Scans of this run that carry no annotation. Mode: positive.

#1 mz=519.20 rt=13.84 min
"m/z","rel. int."
"491.0319","100"
"500.9954","47"
"404.9824","44"
"435.9185","43"
"433.9920","31"
"448.0281","17"
"502.0975","17"
"364.7690","13"
"222.7879","13"
"491.8972","11"
"308.7572","10"
"408.0279","10"
"488.9138","10"
"475.1685","8"

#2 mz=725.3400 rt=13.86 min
"m/z","rel. int."
"612.0369","100"
"568.1233","82"
"707.1594","38"
"594.0371","30"
"550.1637","18"
"613.0205","14"
"569.1248","8"
"492.0668","6"
"518.0448","4"

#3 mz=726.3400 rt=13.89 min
"m/z","rel. int."
"612.1191","100"
"568.1360","72"
"707.1376","48"
"613.1396","35"
"569.1865","24"
"708.1743","23"
"594.0942","23"
"550.1281","13"
"595.0696","11"
"551.1028","8"
"492.1071","8"
"406.9705","6"
"611.4558","5"
"520.0002","5"

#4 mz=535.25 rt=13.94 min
"m/z","rel. int."
"517.1235","100"
"449.9924","34"
"424.0419","17"
"518.1201","13"
"491.0357","10"
"268.9679","8"
"507.0720","7"
"461.1038","6"
"501.1375","5"
"451.0276","5"

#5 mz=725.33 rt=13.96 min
"m/z","rel. int."
"612.0234","100"
"568.0857","80"
"707.1453","35"
"613.0491","24"
"550.1842","19"
"594.1166","16"
"569.1423","15"
"708.0016","10"
"406.8804","6"
"492.0257","5"

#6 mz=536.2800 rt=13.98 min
"m/z","rel. int."
"517.1433","100"
"450.0521","29"
"518.1602","25"
"424.0059","17"
"491.0646","9"
"507.0843","9"
"451.0313","8"
"268.9569","7"
"461.1303","6"
"462.1439","4"
"501.1878","4"

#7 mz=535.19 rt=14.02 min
"m/z","rel. int."
"517.1133","100"
"449.9664","31"
"424.0323","18"
"491.0620","10"
"518.1206","10"
"507.1000","9"
"268.9902","7"
"490.1027","6"
"461.1508","5"
"501.0743","5"

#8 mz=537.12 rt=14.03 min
"m/z","rel. int."
"518.1453","100"
"519.1416","38"
"450.9813","22"
"451.9699","11"
"425.0241","10"
"492.0667","8"
"508.0620","7"
"491.0795","7"
"426.0999","7"
"450.0084","6"
"509.0992","5"
"493.0678","5"
"424.0274","4"
"463.0997","4"

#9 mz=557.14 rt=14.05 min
"m/z","rel. int."
"529.0541","100"
"557.1370","83"
"472.0977","23"
"485.9924","19"
"512.8271","19"
"530.0955","18"
"498.0330","15"
"523.1111","10"
"510.9734","7"
"499.4516","7"
"513.9651","6"
"472.9891","4"
"538.9987","4"
"340.8943","4"

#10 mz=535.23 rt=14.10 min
"m/z","rel. int."
"517.1028","100"
"450.0043","28"
"424.0214","18"
"518.1414","13"
"507.0622","11"
"491.0915","8"
"490.1042","6"
"461.1264","6"
"501.0978","6"
"268.9834","6"
"432.0233","4"

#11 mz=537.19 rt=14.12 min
"m/z","rel. int."
"518.1145","100"
"519.1448","43"
"450.9634","22"
"424.9972","13"
"451.9677","13"
"508.0117","10"
"491.9590","8"
"449.9786","6"
"426.0397","5"
"501.8235","4"
"462.2037","4"
"520.1433","4"
"491.0480","4"

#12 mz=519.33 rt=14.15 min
"m/z","rel. int."
"435.9222","100"
"500.9752","70"
"404.9201","54"
"222.9672","52"
"364.7001","44"
"462.3716","41"
"480.8271","41"
"251.9395","38"
"474.2010","35"
"491.0622","32"
"407.9781","31"
"457.2819","28"
"433.9938","28"
"250.7240","27"

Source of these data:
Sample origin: Microcystis aeruginosa
Instrument: LCQ Classic
Dataset: Microcystis aeruginosa
MassIVE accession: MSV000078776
